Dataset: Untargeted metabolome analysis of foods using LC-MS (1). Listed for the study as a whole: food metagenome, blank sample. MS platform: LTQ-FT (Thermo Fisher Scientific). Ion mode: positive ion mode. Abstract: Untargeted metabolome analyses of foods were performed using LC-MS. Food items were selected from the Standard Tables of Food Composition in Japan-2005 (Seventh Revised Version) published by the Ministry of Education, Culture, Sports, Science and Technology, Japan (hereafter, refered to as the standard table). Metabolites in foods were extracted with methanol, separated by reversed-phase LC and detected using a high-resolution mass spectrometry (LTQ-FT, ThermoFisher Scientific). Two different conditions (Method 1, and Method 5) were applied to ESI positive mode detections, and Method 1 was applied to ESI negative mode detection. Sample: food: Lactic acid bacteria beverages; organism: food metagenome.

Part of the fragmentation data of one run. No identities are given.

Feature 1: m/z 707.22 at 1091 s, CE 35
mzs = [635.6969,545.2067,365.2554]
intensities = [3,3,100]

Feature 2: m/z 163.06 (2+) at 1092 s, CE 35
mzs = [144.8099,134.9268,126.9239,116.8945,114.8702,102.8655,98.9238,96.8839,84.8802]
intensities = [91,25,12,100,7,6,3,7,3]

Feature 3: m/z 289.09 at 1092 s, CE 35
mzs = [280.0284,271.0130,261.1646,253.0620,243.1044,241.0592,229.1497,224.9199,211.0292,208.0380,199.0457,162.8642,144.9124,126.9847]
intensities = [89,100,8,28,12,6,11,6,8,16,8,9,14,14]

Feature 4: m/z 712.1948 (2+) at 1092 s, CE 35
mzs = [739.1634,692.7625,678.9338,576.9092,541.1179,456.8774,451.1066,369.8935,368.9969,355.1785,325.0258,261.6834]
intensities = [20,3,3,6,100,3,2,4,7,3,4,2]

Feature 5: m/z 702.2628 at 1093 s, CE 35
mzs = [612.8488,580.4185,565.1038,429.3994,421.0898,310.9030]
intensities = [23,100,53,68,23,52]

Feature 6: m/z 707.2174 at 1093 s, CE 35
mzs = [535.8442,526.9901,480.8196,365.2306,305.0591]
intensities = [9,3,3,100,3]

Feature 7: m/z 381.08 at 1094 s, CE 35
mzs = [362.9378,345.3944,344.0690,335.1692,321.1919,319.3914,311.9126,291.1495,290.3316,289.1066,282.1665,255.1704,219.0169,201.0096]
intensities = [100,15,8,14,10,5,12,8,65,11,6,5,40,36]

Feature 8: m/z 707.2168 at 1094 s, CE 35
mzs = [638.3415,365.1989]
intensities = [7,100]

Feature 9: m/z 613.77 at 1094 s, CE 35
mzs = [596.1532,595.4341,577.2530,567.1691,465.2382,451.8190,451.1017,443.2307,442.3258,432.9681,347.2100,332.1474,289.1182]
intensities = [38,55,100,21,11,10,48,85,100,63,22,10,6]

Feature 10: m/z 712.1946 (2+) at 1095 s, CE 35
mzs = [1420.7583,894.8442,739.1904,737.2867,694.3783,652.6606,576.9265,541.1728,540.5047,517.1962,487.0455,397.0753,370.0562,325.0551]
intensities = [5,4,42,2,3,4,6,100,23,5,3,3,10,5]

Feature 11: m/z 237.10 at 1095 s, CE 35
mzs = [218.9865,209.1338,207.0360,201.0341,195.0202,193.1101,191.0086,189.1016,177.0352,175.0298,172.9212,167.1430,154.9869,149.0072]
intensities = [100,11,4,15,7,10,15,3,8,2,2,3,2,4]

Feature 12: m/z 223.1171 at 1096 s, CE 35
mzs = [207.0179,204.9350,195.0993,186.9760,181.0340,179.0661,177.0166,169.0484,162.8600,159.0160,156.8490,148.9950,126.9311,96.8679]
intensities = [8,100,11,25,6,5,44,5,19,6,9,4,3,4]
